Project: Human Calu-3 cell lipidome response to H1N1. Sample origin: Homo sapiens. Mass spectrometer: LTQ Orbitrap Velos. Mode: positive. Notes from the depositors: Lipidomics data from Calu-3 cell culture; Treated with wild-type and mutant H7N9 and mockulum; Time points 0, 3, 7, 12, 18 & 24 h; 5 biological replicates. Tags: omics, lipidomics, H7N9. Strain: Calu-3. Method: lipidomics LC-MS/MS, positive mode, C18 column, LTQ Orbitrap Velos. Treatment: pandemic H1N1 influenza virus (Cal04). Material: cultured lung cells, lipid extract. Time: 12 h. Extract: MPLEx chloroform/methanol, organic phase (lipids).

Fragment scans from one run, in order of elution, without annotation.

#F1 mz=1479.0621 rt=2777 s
    320.655 | 64
    445.822 | 86
    504.732 | 77
    552.437 | 88
    704.543 | 92
    730.650 | 323
    731.720 | 129
    743.530 | 582
    747.906 | 866
    748.683 | 244
    749.911 | 428
    762.509 | 168
    764.791 | 452
    775.784 | 554
    801.774 | 63
    1008.891 | 235
    1118.748 | 92
    1151.329 | 55
    1155.816 | 73
    1186.276 | 141
    1216.456 | 252
    1251.675 | 88
    1288.748 | 80
    1323.974 | 59
    1334.158 | 336
    1399.357 | 62
    1462.582 | 999

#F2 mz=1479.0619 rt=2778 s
    282.004 | 45
    692.856 | 49
    704.786 | 190
    706.231 | 199
    711.682 | 141
    730.617 | 203
    744.584 | 615
    746.839 | 324
    772.281 | 67
    775.976 | 231
    842.394 | 256
    877.291 | 62
    883.680 | 305
    901.712 | 243
    917.408 | 176
    926.677 | 86
    985.780 | 256
    1008.811 | 123
    1076.059 | 125
    1091.605 | 69
    1117.033 | 62
    1122.782 | 163
    1165.710 | 308
    1180.288 | 58
    1196.383 | 87
    1228.908 | 139
    1294.217 | 69
    1332.034 | 70
    1349.593 | 91
    1359.461 | 77
    1412.635 | 128
    1417.437 | 145
    1443.797 | 293
    1453.568 | 299
    1456.375 | 999
    1461.030 | 130

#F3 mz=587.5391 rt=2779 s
    135.027 | 53
    137.149 | 52
    141.140 | 100
    149.178 | 45
    151.133 | 42
    163.180 | 46
    169.112 | 63
    170.033 | 22
    189.185 | 26
    203.207 | 42
    207.032 | 30
    211.093 | 30
    213.107 | 71
    215.215 | 36
    225.125 | 243
    237.036 | 64
    245.246 | 29
    261.197 | 47
    263.228 | 265
    264.163 | 89
    271.293 | 128
    281.220 | 999
    307.249 | 87
    309.026 | 31
    345.355 | 807
    346.307 | 103
    347.379 | 273
    377.170 | 25
    386.301 | 23
    424.494 | 29
    489.333 | 51
    528.423 | 52
    546.623 | 23
    566.059 | 32
    568.452 | 45
    570.488 | 134

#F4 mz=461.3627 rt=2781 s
    85.110 | 140
    113.132 | 38
    141.115 | 506
    149.065 | 58
    155.093 | 476
    289.093 | 999
    303.122 | 970
    307.147 | 225
    321.238 | 167

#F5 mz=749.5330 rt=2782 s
    184.033 | 999
    185.067 | 151
    186.087 | 22
    266.238 | 21
    287.302 | 23
    364.340 | 47
    365.281 | 63
    387.416 | 23
    389.742 | 45
    390.389 | 77
    391.424 | 60
    393.444 | 84
    441.375 | 34
    479.297 | 41
    493.283 | 50
    496.234 | 52
    497.354 | 57
    547.701 | 21
    563.647 | 22
    564.605 | 388
    565.326 | 24
    567.187 | 24
    577.622 | 496
    579.228 | 23
    608.556 | 111
    609.178 | 28
    619.371 | 23
    651.539 | 432
    661.567 | 22
    687.593 | 26
    690.671 | 41
    691.776 | 39
    693.546 | 30
    730.704 | 29
    731.653 | 211
    732.517 | 28

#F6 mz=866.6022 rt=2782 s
    190.882 | 174
    250.220 | 165
    256.027 | 301
    350.028 | 501
    463.310 | 450
    601.222 | 271
    631.415 | 367
    636.183 | 998
    669.110 | 231
    807.589 | 904
    808.610 | 999
    831.581 | 493
    850.027 | 989

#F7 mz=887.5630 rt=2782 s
    91.877 | 44
    95.086 | 52
    95.999 | 40
    122.099 | 42
    135.117 | 50
    145.104 | 37
    165.133 | 44
    184.073 | 728
    185.077 | 137
    203.051 | 90
    265.008 | 57
    270.898 | 42
    283.019 | 999
    284.023 | 259
    285.023 | 190
    287.236 | 100
    299.811 | 46
    309.953 | 44
    341.306 | 156
    446.257 | 37
    451.920 | 48
    500.478 | 39
    605.536 | 78
    731.072 | 48
    735.725 | 48

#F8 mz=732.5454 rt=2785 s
    184.019 | 999
    185.006 | 279
    186.109 | 115

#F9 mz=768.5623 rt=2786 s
    184.007 | 999
    198.237 | 31
    470.275 | 21
    482.370 | 29
    585.394 | 30
    627.479 | 43
    708.458 | 26
    709.517 | 311
    750.831 | 25

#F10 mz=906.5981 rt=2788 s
    184.077 | 181
    287.229 | 254
    324.336 | 146
    341.211 | 149
    354.860 | 216
    360.130 | 144
    429.155 | 522
    441.463 | 181
    462.669 | 127
    561.715 | 186
    562.473 | 194
    577.721 | 129
    578.653 | 239
    621.801 | 177
    627.545 | 712
    628.701 | 149
    629.673 | 173
    646.496 | 214
    651.533 | 165
    688.678 | 161
    748.818 | 165
    765.260 | 231
    799.244 | 157
    812.802 | 166
    830.189 | 151
    845.630 | 142
    847.658 | 306
    848.595 | 526
    853.071 | 145
    860.508 | 210
    862.637 | 129
    871.713 | 193
    878.747 | 151
    888.448 | 501
    889.665 | 999
    890.375 | 188

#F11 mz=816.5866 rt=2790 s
    184.083 | 999
    184.977 | 67
    238.984 | 58
    362.345 | 68
    422.354 | 73
    447.672 | 45
    460.459 | 49
    486.225 | 279
    491.462 | 150
    518.358 | 133
    524.485 | 60
    533.977 | 261
    578.709 | 56
    644.986 | 160
    648.721 | 73
    671.508 | 58
    731.553 | 365
    781.722 | 220

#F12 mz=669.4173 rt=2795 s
    187.096 | 192
    278.043 | 137
    284.323 | 644
    311.368 | 147
    312.300 | 162
    385.159 | 190
    393.371 | 117
    395.362 | 123
    459.537 | 135
    487.404 | 111
    501.584 | 145
    507.985 | 378
    510.324 | 258
    524.386 | 137
    532.494 | 115
    543.479 | 124
    549.329 | 180
    558.789 | 308
    568.385 | 113
    571.332 | 417
    593.453 | 138
    609.383 | 127
    610.375 | 143
    611.462 | 316
    613.278 | 325
    623.639 | 154
    626.636 | 109
    634.933 | 271
    637.632 | 155
    641.879 | 306
    650.700 | 394
    651.655 | 999
    652.473 | 119
    653.547 | 213
    655.144 | 154
    660.488 | 282

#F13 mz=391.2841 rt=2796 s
    147.174 | 453
    149.112 | 280
    195.104 | 230
    219.191 | 383
    265.042 | 454
    275.291 | 798
    279.150 | 696
    304.316 | 189
    334.061 | 343
    349.408 | 557
    355.244 | 999
    359.970 | 164
    373.447 | 233
    375.291 | 260

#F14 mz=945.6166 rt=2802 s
    315.363 | 104
    319.091 | 563
    341.382 | 228
    342.212 | 120
    361.203 | 159
    363.147 | 217
    369.026 | 83
    479.571 | 270
    485.505 | 173
    525.251 | 202
    551.290 | 430
    553.230 | 104
    567.230 | 128
    587.614 | 123
    592.699 | 107
    603.647 | 101
    605.271 | 223
    610.351 | 105
    623.301 | 111
    627.648 | 723
    630.456 | 88
    640.405 | 299
    641.344 | 999
    685.477 | 284
    703.578 | 193
    843.723 | 100
    857.179 | 186
    882.521 | 79
    885.600 | 105
    895.401 | 159
    899.809 | 119
    900.840 | 91
    914.792 | 113
    927.706 | 522
    928.435 | 116
    936.213 | 110

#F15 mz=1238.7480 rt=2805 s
    376.230 | 47
    396.208 | 65
    415.227 | 56
    433.105 | 85
    490.787 | 87
    650.901 | 48
    691.453 | 126
    807.412 | 84
    850.899 | 91
    891.986 | 85
    893.707 | 97
    932.581 | 70
    940.362 | 152
    953.424 | 106
    954.885 | 112
    1051.563 | 100
    1083.918 | 429
    1102.244 | 135
    1104.065 | 275
    1129.829 | 323
    1186.351 | 408
    1224.711 | 531
    1230.745 | 999

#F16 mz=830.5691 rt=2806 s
    184.066 | 999
    221.948 | 58
    410.367 | 52
    461.424 | 42
    502.340 | 188
    542.594 | 24
    567.402 | 32
    568.557 | 43
    640.379 | 81
    672.241 | 25
    729.472 | 113
    754.507 | 29
    770.523 | 79
    786.557 | 56
    812.614 | 56

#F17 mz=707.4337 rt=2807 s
    97.076 | 50
    125.000 | 26
    184.073 | 999
    185.077 | 245
    186.077 | 154

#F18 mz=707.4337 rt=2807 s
    184.022 | 999
    185.006 | 425
    185.980 | 241
    187.058 | 31
    406.493 | 24
    469.374 | 23
    482.382 | 60
    483.457 | 40
    519.509 | 23
    555.007 | 20
    604.377 | 29
    627.571 | 20
    689.657 | 121
    690.595 | 116

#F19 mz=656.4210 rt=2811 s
    157.156 | 27
    162.100 | 55
    185.047 | 52
    188.204 | 47
    197.132 | 47
    221.241 | 60
    260.115 | 70
    265.193 | 35
    296.226 | 21
    333.415 | 35
    342.290 | 85
    353.415 | 67
    368.215 | 40
    369.374 | 224
    432.131 | 103
    494.545 | 144
    532.569 | 78
    536.175 | 23
    554.629 | 99
    594.144 | 49
    600.491 | 160
    601.576 | 68
    610.709 | 254
    611.458 | 999
    612.573 | 164
    618.638 | 47
    638.519 | 213
    645.566 | 46
    648.720 | 36
    651.218 | 20

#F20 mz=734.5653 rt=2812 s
    184.027 | 999
    185.092 | 112
    185.993 | 68
    480.385 | 53
    716.582 | 116

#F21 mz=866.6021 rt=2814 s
    184.046 | 66
    184.947 | 64
    221.043 | 78
    245.078 | 58
    258.047 | 971
    307.345 | 120
    350.344 | 197
    361.345 | 65
    452.868 | 54
    502.343 | 66
    506.469 | 174
    508.470 | 87
    541.883 | 89
    543.078 | 89
    577.547 | 67
    578.769 | 57
    582.292 | 75
    600.352 | 110
    603.547 | 72
    604.522 | 83
    609.518 | 999
    614.478 | 53
    652.758 | 70
    653.368 | 67
    673.423 | 65
    681.550 | 51
    696.451 | 59
    753.360 | 84
    765.597 | 600
    780.500 | 62
    784.706 | 83
    795.449 | 55
    808.617 | 156
    844.335 | 115
    848.587 | 579
    849.657 | 177

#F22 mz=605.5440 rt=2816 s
    135.105 | 148
    136.108 | 60
    137.113 | 100
    149.122 | 95
    151.080 | 122
    157.124 | 53
    161.108 | 53
    164.093 | 64
    165.148 | 81
    175.199 | 69
    191.235 | 113
    192.149 | 69
    220.185 | 53
    245.241 | 105
    246.255 | 97
    247.174 | 254
    249.279 | 114
    250.304 | 71
    263.200 | 277
    264.204 | 324
    265.181 | 999
    266.216 | 257
    267.287 | 469
    268.317 | 273
    269.256 | 89
    275.043 | 53
    303.330 | 50
    319.296 | 320
    320.250 | 679
    321.303 | 324
    322.331 | 138
    341.194 | 54
    342.330 | 107
    530.625 | 177
    531.513 | 385
    549.597 | 66

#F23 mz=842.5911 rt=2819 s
    165.134 | 81
    183.944 | 999
    219.238 | 66
    221.070 | 102
    258.031 | 310
    411.312 | 75
    421.200 | 75
    472.566 | 100
    502.532 | 79
    504.245 | 114
    505.450 | 189
    580.498 | 68
    585.581 | 900
    639.338 | 43
    657.735 | 859
    659.478 | 105
    660.898 | 85
    669.802 | 95
    698.614 | 185
    712.723 | 61
    738.709 | 268
    739.658 | 145
    743.697 | 97
    745.432 | 177
    746.725 | 81
    758.301 | 67
    769.611 | 369
    782.396 | 127
    796.723 | 143
    809.917 | 64
    818.365 | 105
    819.285 | 149
    824.777 | 429
    825.470 | 248
    834.433 | 270
    842.587 | 857

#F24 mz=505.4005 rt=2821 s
    155.194 | 148
    178.044 | 291
    293.772 | 294
    329.112 | 310
    379.391 | 808
    380.455 | 98
    401.153 | 361
    415.396 | 141
    487.705 | 999

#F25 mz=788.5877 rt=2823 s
    184.011 | 999
    201.848 | 93
    233.070 | 256
    272.026 | 93
    342.199 | 170
    364.909 | 199
    400.878 | 114
    436.876 | 193
    452.281 | 143
    478.717 | 234
    485.558 | 66
    522.530 | 979
    527.478 | 348
    603.473 | 776
    605.525 | 495
    608.702 | 565
    651.692 | 167
    666.650 | 78
    670.634 | 268
    674.763 | 131
    691.780 | 84
    742.577 | 177
    747.201 | 112
    752.905 | 156
    770.575 | 973
    771.248 | 182

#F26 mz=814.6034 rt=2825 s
    184.068 | 999
    192.887 | 235
    399.327 | 453
    596.420 | 70
    623.981 | 236
    642.572 | 461
    653.549 | 566
    673.501 | 314
    716.583 | 426
    726.629 | 602
    776.149 | 192
    782.462 | 297
    785.822 | 427
    787.426 | 202
    796.637 | 318
    797.629 | 319
    809.283 | 564

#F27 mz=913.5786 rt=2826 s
    95.086 | 43
    124.999 | 46
    159.116 | 43
    169.155 | 39
    171.116 | 68
    184.073 | 999
    195.793 | 43
    199.149 | 54
    215.178 | 58
    247.807 | 38
    263.872 | 42
    283.019 | 449
    284.024 | 120
    285.023 | 88
    294.265 | 45
    295.242 | 140
    313.252 | 337
    341.305 | 303
    369.279 | 956
    445.948 | 50
    492.194 | 43
    499.214 | 47
    571.777 | 51
    603.493 | 67
    631.553 | 72
    653.551 | 442

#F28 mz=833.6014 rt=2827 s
    184.063 | 337
    363.697 | 58
    366.691 | 60
    392.794 | 71
    438.978 | 213
    549.162 | 534
    593.609 | 122
    601.551 | 84
    657.585 | 81
    662.113 | 233
    713.446 | 281
    738.650 | 287
    814.863 | 100
    815.734 | 999
    830.880 | 103

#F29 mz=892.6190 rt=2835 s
    385.194 | 121
    451.472 | 355
    531.437 | 224
    549.374 | 136
    568.361 | 428
    586.533 | 111
    632.705 | 236
    641.032 | 140
    644.663 | 66
    665.532 | 483
    707.580 | 205
    709.573 | 294
    710.680 | 214
    731.463 | 271
    793.617 | 108
    833.501 | 124
    834.548 | 358
    857.551 | 187
    874.503 | 999
    875.880 | 110
    877.240 | 231

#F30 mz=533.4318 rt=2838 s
    105.001 | 54
    123.117 | 69
    229.978 | 45
    263.902 | 65
    277.201 | 43
    288.909 | 396
    300.910 | 251
    304.903 | 138
    306.918 | 78
    317.912 | 107
    318.917 | 53
    322.914 | 179
    328.376 | 47
    347.922 | 354
    378.411 | 72
    379.412 | 626
    415.857 | 264
    433.870 | 84
    454.824 | 47
    464.705 | 47
    474.871 | 999
    486.169 | 42
    492.879 | 286
